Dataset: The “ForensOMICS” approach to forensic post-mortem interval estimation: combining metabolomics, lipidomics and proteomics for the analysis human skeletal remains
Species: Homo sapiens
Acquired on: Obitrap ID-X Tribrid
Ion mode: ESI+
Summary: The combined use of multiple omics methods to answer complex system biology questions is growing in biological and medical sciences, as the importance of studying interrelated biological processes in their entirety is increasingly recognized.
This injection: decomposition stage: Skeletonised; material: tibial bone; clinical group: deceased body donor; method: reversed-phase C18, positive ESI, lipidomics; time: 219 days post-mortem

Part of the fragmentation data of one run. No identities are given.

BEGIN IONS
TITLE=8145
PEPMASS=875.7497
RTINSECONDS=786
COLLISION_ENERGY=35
568.2120 11
447.3844 10
429.3743 91
396.4080 8
350.3889 9
341.9637 9
280.7158 8
198.8289 9
177.0914 9
174.9055 9
165.0913 100
159.9062 7
129.9829 6
114.0416 6
105.1024 5
101.8810 6
END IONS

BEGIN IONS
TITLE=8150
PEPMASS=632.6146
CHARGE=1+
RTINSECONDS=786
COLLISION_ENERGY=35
632.6144 100
130.1367 2
119.1201 2
98.0109 2
END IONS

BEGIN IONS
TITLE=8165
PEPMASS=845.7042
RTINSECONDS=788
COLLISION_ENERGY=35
689.5519 8
495.6818 9
445.3329 100
427.3219 14
408.1416 9
321.7469 9
221.0813 23
183.8857 7
181.0500 36
165.0916 8
120.0795 6
110.9347 5
98.0423 5
89.0598 5
END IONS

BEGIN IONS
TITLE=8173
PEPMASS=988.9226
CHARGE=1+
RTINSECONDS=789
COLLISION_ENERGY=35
973.1930 92
520.9755 80
458.3725 85
325.3374 81
315.3224 100
265.1246 75
191.2118 76
190.2439 64
157.1184 56
142.0339 52
138.0965 57
135.1172 80
121.1012 54
109.1014 72
107.9164 53
100.8734 48
99.0066 39
END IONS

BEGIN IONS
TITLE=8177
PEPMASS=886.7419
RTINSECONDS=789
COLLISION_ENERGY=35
886.7377 95
601.5251 53
589.5573 98
587.5417 64
501.7663 48
500.3890 100
470.7793 55
433.7261 47
397.1786 52
353.8549 44
264.2690 60
206.8721 43
128.1397 34
120.9544 36
108.0260 34
END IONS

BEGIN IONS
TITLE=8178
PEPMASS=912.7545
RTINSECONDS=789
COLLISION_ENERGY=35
858.5546 100
841.1226 85
630.6881 79
599.7047 80
493.2970 84
261.7936 74
182.1618 72
166.9035 65
155.9389 69
115.0451 49
END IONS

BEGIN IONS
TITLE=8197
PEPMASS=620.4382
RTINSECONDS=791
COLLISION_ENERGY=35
620.4426 100
603.4120 67
533.4752 23
491.2886 27
277.2168 34
233.1903 25
133.0862 55
95.9253 22
90.0263 18
89.0598 60
END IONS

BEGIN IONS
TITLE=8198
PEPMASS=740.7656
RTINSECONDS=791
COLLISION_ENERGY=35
740.7673 100
722.7190 10
691.0100 9
653.5191 10
577.3169 10
549.4846 10
495.4793 35
266.2853 16
240.2689 18
208.2427 8
203.8156 8
193.0222 7
180.9691 8
169.0877 7
156.1170 8
112.1483 5
96.9097 5
89.0599 6
END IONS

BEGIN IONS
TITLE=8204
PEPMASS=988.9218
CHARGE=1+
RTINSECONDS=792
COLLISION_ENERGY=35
825.8715 98
559.6754 99
440.5377 100
439.6980 94
391.4772 93
222.1173 79
209.2486 85
207.9836 73
200.1137 77
135.1174 76
END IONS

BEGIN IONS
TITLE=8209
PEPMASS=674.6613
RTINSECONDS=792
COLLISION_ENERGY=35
674.6615 100
490.2279 1
270.7030 1
133.0856 1
89.0598 2
END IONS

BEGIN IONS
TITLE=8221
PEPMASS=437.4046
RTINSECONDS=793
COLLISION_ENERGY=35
417.2673 80
225.1817 79
150.0435 84
89.0598 100
82.9686 83
74.0266 86
END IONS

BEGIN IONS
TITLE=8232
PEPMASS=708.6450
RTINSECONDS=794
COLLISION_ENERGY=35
708.6458 100
663.4554 27
663.2161 1
607.3928 18
562.8928 1
551.3295 19
541.0184 1
495.2677 34
439.2045 14
429.7091 1
425.3891 1
410.7186 1
402.6628 1
383.1425 9
327.0789 5
234.1772 1
227.2014 2
221.2679 1
179.2024 1
133.0862 1
106.8660 1
89.0598 1
END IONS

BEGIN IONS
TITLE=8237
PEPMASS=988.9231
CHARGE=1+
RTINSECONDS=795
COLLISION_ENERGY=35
882.9846 100
560.5615 94
559.5552 96
540.0269 72
523.7137 72
514.1322 77
429.8181 84
148.0913 56
108.8809 49
108.0740 43
END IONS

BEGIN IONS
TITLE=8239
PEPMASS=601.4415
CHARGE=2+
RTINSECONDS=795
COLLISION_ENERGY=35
1083.9531 16
808.2460 21
804.4206 16
737.0526 17
585.4467 21
439.1138 18
417.2581 27
406.1857 15
331.6394 13
325.7885 17
296.5416 14
275.5858 14
245.9682 15
221.1387 16
179.1235 15
177.1125 14
173.4625 100
166.2021 13
147.5029 11
147.4020 12
147.3829 15
147.3743 20
147.3637 30
147.3536 43
147.3436 23
146.5092 13
143.9459 11
134.0894 16
133.0861 65
131.6349 12
128.0250 12
119.0697 12
118.4832 11
111.6880 11
END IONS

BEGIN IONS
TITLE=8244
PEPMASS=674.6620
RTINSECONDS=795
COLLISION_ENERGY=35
674.6616 100
657.0997 1
461.7768 1
263.7299 1
219.1314 1
133.0857 1
90.1281 1
89.0597 3
END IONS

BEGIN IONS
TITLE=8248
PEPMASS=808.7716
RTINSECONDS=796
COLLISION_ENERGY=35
767.0544 51
535.5084 100
527.2851 49
437.6796 43
384.8094 43
384.7494 46
293.9301 43
280.0080 44
164.9426 41
140.9442 34
107.8607 28
END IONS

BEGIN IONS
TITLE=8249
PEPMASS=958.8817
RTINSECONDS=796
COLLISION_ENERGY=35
881.1116 96
771.8953 90
770.2486 100
640.4759 90
586.2561 89
488.3268 92
477.7910 85
335.7432 94
164.9413 71
129.8724 56
109.1214 59
END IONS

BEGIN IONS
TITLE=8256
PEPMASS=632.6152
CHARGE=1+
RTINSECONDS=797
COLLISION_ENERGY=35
632.6147 100
630.7130 1
465.9233 1
434.2648 1
264.2687 3
258.9813 1
185.1715 1
182.9470 1
143.9968 1
121.1398 1
88.9897 1
END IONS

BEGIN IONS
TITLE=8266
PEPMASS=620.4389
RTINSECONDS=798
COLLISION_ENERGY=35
620.4417 100
603.4113 42
491.2873 18
440.2364 14
382.3120 15
285.2003 13
277.2169 45
233.1902 18
227.2012 23
133.0859 47
89.0597 51
79.9535 13
END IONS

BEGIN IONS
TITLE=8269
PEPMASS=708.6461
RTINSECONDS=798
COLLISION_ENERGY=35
708.6516 100
663.4610 28
607.3972 21
551.3342 17
523.5186 1
495.2717 34
439.2083 19
383.1453 13
342.3196 1
327.0815 7
302.0509 1
227.2025 4
182.1552 1
144.8194 1
127.1180 1
89.0605 3
END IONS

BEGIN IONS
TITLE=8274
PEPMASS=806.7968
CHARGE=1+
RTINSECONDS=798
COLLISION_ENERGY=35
788.8188 75
540.5211 51
529.4977 60
487.4901 100
480.6903 52
469.4780 69
461.4739 72
319.7298 49
258.8245 49
242.8850 55
170.8067 39
97.1012 47
95.0856 62
89.0599 27
END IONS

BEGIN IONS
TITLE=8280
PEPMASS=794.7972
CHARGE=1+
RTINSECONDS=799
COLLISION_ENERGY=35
444.7397 92
440.4218 100
350.8900 97
187.0724 77
137.8739 69
128.0801 64
116.0403 59
98.9463 50
88.9011 42
END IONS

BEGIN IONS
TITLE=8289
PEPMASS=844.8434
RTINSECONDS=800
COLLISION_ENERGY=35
809.8057 100
373.8568 69
166.1334 54
135.0184 52
133.0859 90
101.1029 35
97.1014 46
95.0855 50
95.0015 37
93.0431 34
89.0599 76
END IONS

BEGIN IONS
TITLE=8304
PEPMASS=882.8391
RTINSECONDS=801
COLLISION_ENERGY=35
882.8396 44
698.0863 26
668.3087 27
608.5630 47
607.5546 31
583.5450 30
582.5416 33
581.5357 53
580.5330 100
579.5245 38
546.4151 25
444.4826 25
375.9223 26
219.2010 25
185.1778 23
166.8233 20
161.8760 23
159.1766 22
135.9008 18
124.1200 20
105.0214 14
101.1198 15
END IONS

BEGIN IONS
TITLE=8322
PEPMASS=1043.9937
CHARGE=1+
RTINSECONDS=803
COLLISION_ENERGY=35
1043.9934 100
526.3003 1
217.8158 1
215.8716 1
214.7646 1
116.0022 2
115.9973 1
108.0887 1
END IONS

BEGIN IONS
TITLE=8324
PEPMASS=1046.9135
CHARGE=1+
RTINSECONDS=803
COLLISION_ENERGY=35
1046.9067 100
1042.6949 27
1032.2849 31
941.0250 31
526.3862 32
367.1800 27
260.8886 25
252.2705 28
186.0585 99
140.0594 22
107.8509 21
END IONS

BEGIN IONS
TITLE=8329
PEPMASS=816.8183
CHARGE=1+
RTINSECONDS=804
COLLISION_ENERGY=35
800.6215 60
782.7874 100
764.7742 56
762.1361 40
753.1675 39
730.9284 41
309.2434 47
214.2058 35
174.1066 34
133.0862 47
111.1173 26
109.1012 49
97.1012 47
95.0857 75
89.0598 75
END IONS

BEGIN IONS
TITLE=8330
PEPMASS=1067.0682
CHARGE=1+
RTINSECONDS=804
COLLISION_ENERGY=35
1022.0093 100
685.4974 25
682.8328 24
514.3013 30
496.7722 25
174.8667 19
163.1493 23
140.8840 23
121.1122 15
109.9041 14
109.0534 13
END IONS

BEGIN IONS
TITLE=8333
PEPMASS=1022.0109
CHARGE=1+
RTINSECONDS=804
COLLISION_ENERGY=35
1022.0217 58
855.4718 37
762.1791 30
730.1611 33
527.3599 29
419.2689 29
350.2206 28
221.8913 25
219.9124 30
219.1930 29
190.8046 26
173.0605 100
146.9169 22
139.9249 21
131.0493 41
120.9481 21
115.8413 17
115.1410 18
111.1171 22
108.1494 18
END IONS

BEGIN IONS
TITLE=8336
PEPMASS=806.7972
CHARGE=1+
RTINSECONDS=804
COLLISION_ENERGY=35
781.2145 61
696.7510 53
674.6608 57
648.9720 55
529.4996 59
507.5147 64
487.4889 72
283.2640 71
265.2533 85
171.9589 47
162.0374 43
133.0862 67
124.0613 32
109.1015 45
97.1012 100
96.0748 27
95.0856 52
END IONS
